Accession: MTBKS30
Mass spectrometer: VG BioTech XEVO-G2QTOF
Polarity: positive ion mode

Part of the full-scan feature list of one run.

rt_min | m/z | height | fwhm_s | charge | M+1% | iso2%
4.75 | 648.270 | 6.5e2 | 1 | - | - | -
4.75 | 229.158 | 1.0e3 | 1 | - | - | -
4.75 | 690.226 | 8.3e2 | 2 | - | - | -
4.75 | 705.215 | 4.3e2 | 1 | - | - | -
4.75 | 739.354 | 6.1e2 | 2 | - | - | -
4.75 | 835.283 | 5.3e2 | 1 | - | - | -
4.75 | 499.229 | 5.0e2 | 2 | - | - | -
4.76 | 439.196 | 1.1e3 | 2 | - | - | -
4.76 | 181.084 | 4.8e2 | 1 | - | - | -
4.76 | 819.302 | 4.3e2 | 1 | - | - | -
4.76 | 602.246 | 1.3e3 | 2 | 1 | 35 | -
4.76 | 705.241 | 6.9e2 | 1 | - | - | -
4.76 | 566.222 | 4.8e2 | 1 | - | - | -
4.76 | 1290.391 | 7.7e2 | 1 | - | - | -
4.76 | 217.158 | 6.6e2 | 2 | - | - | -
4.76 | 738.352 | 4.4e2 | 2 | - | - | -
4.76 | 602.240 | 1.1e3 | 1 | - | - | -
4.76 | 818.277 | 6.7e2 | 4 | 1 | 71 | -
4.77 | 834.264 | 1.1e3 | 1 | - | - | -
4.77 | 565.203 | 1.4e3 | 1 | - | - | -
4.77 | 567.214 | 5.0e2 | 3 | 1 | 20 | -
4.77 | 738.338 | 4.6e2 | 1 | - | - | -
4.77 | 409.217 | 4.3e2 | 1 | - | - | -
4.77 | 749.296 | 6.9e2 | 1 | - | - | -
4.77 | 739.356 | 4.4e2 | 1 | - | - | -
4.77 | 834.291 | 6.9e2 | 1 | - | - | -
4.77 | 818.267 | 4.7e2 | 3 | - | - | -
4.77 | 1074.435 | 9.4e2 | 2 | 1 | 68 | -
4.77 | 706.235 | 5.1e2 | 1 | - | - | -
4.77 | 705.253 | 4.9e2 | 1 | - | - | -
4.78 | 781.281 | 4.4e2 | 1 | - | - | -
4.78 | 793.238 | 7.0e2 | 1 | - | - | -
4.78 | 1104.402 | 1.0e3 | 2 | 1 | 63 | -
4.78 | 1176.462 | 6.0e2 | 1 | - | - | -
4.78 | 1298.404 | 5.4e2 | 1 | - | - | -
4.78 | 1074.464 | 4.5e2 | 1 | - | - | -
4.79 | 1292.873 | 4.9e2 | 1 | 2 | 92 | -
4.79 | 749.295 | 1.1e3 | 2 | - | - | -
4.79 | 1105.423 | 6.7e2 | 1 | 1 | 34 | -
4.79 | 781.257 | 5.8e2 | 1 | - | - | -
4.79 | 560.396 | 5.0e2 | 1 | - | - | -
4.79 | 652.219 | 1.4e3 | 3 | - | - | -
4.79 | 649.142 | 8.1e2 | 1 | - | - | -
4.79 | 1291.380 | 7.5e2 | 1 | - | - | -
4.79 | 636.231 | 5.9e2 | 0 | - | - | -
4.79 | 1293.884 | 4.6e2 | 1 | 1 | 64 | -
4.79 | 782.270 | 4.3e2 | 1 | - | - | -
4.79 | 663.251 | 8.8e2 | 1 | - | - | -
4.79 | 1290.410 | 4.8e2 | 1 | - | - | -
4.79 | 635.234 | 8.4e2 | 1 | - | - | -
4.79 | 111.020 | 6.3e2 | 3 | - | - | -
4.79 | 968.386 | 8.7e2 | 2 | 1 | 49 | -
4.79 | 1293.407 | 6.4e2 | 2 | 2 | 122 | -
4.79 | 690.245 | 4.3e2 | 0 | - | - | -
4.80 | 666.209 | 7.6e2 | 0 | - | - | -
4.80 | 1293.390 | 7.1e2 | 1 | 2 | 110 | -
4.80 | 793.253 | 7.9e2 | 3 | - | - | -
4.80 | 1290.359 | 7.1e2 | 3 | - | - | -
4.80 | 625.148 | 4.5e2 | 2 | - | - | -
4.80 | 663.246 | 1.1e3 | 2 | - | - | -
4.80 | 665.210 | 1.3e3 | 1 | 1 | 35 | -
4.80 | 781.271 | 1.1e3 | 3 | - | - | -
4.80 | 1024.389 | 4.8e2 | 2 | - | - | -
4.80 | 631.193 | 9.5e2 | 1 | - | - | -
4.80 | 759.253 | 6.1e2 | 2 | 1 | 35 | -
4.80 | 663.270 | 4.7e2 | 1 | - | - | -
4.80 | 110.020 | 4.7e2 | 3 | - | - | -
4.80 | 576.261 | 4.4e2 | 2 | - | - | -
4.81 | 511.196 | 6.9e2 | 3 | - | - | -
4.81 | 758.271 | 6.6e2 | 1 | - | - | -
4.81 | 661.261 | 5.8e2 | 2 | - | - | -
4.81 | 1298.423 | 5.5e2 | 2 | - | - | -
4.81 | 1104.416 | 5.1e2 | 1 | - | - | -
4.81 | 836.262 | 9.0e2 | 1 | - | - | -
4.81 | 1296.445 | 6.7e2 | 1 | - | - | -
4.81 | 1340.419 | 6.5e2 | 1 | - | - | -
4.81 | 749.280 | 5.3e2 | 1 | 1 | 56 | -
4.81 | 359.141 | 5.0e2 | 1 | - | - | -
4.81 | 607.150 | 4.7e2 | 3 | - | - | -
4.81 | 635.214 | 4.3e2 | 1 | - | - | -
4.82 | 1230.424 | 8.1e2 | 2 | - | - | -
4.82 | 1339.394 | 7.4e2 | 1 | - | - | -
4.82 | 661.248 | 6.5e2 | 3 | - | - | -
4.82 | 519.205 | 6.7e2 | 1 | - | - | -
4.82 | 837.272 | 5.5e2 | 2 | - | - | -
4.82 | 633.235 | 4.9e2 | 1 | - | - | -
4.83 | 158.958 | 8.1e2 | 1 | - | - | -
4.83 | 528.188 | 5.3e2 | 2 | - | - | -
4.83 | 665.211 | 5.4e2 | 1 | - | - | -
4.83 | 1339.439 | 1.3e3 | 1 | - | - | -
4.83 | 181.086 | 5.5e2 | 3 | - | - | -
4.83 | 467.252 | 4.9e2 | 1 | - | - | -
4.83 | 1231.417 | 4.3e2 | 1 | - | - | -
4.83 | 567.221 | 6.5e2 | 1 | - | - | -
4.83 | 810.330 | 8.6e2 | 2 | 1 | 37 | -
4.83 | 519.199 | 7.4e2 | 1 | 1 | 38 | -
4.84 | 810.352 | 5.2e2 | 1 | - | - | -
4.84 | 693.236 | 8.3e2 | 2 | - | - | -
4.84 | 1379.437 | 5.8e2 | 1 | - | - | -
4.84 | 663.237 | 5.5e2 | 1 | - | - | -
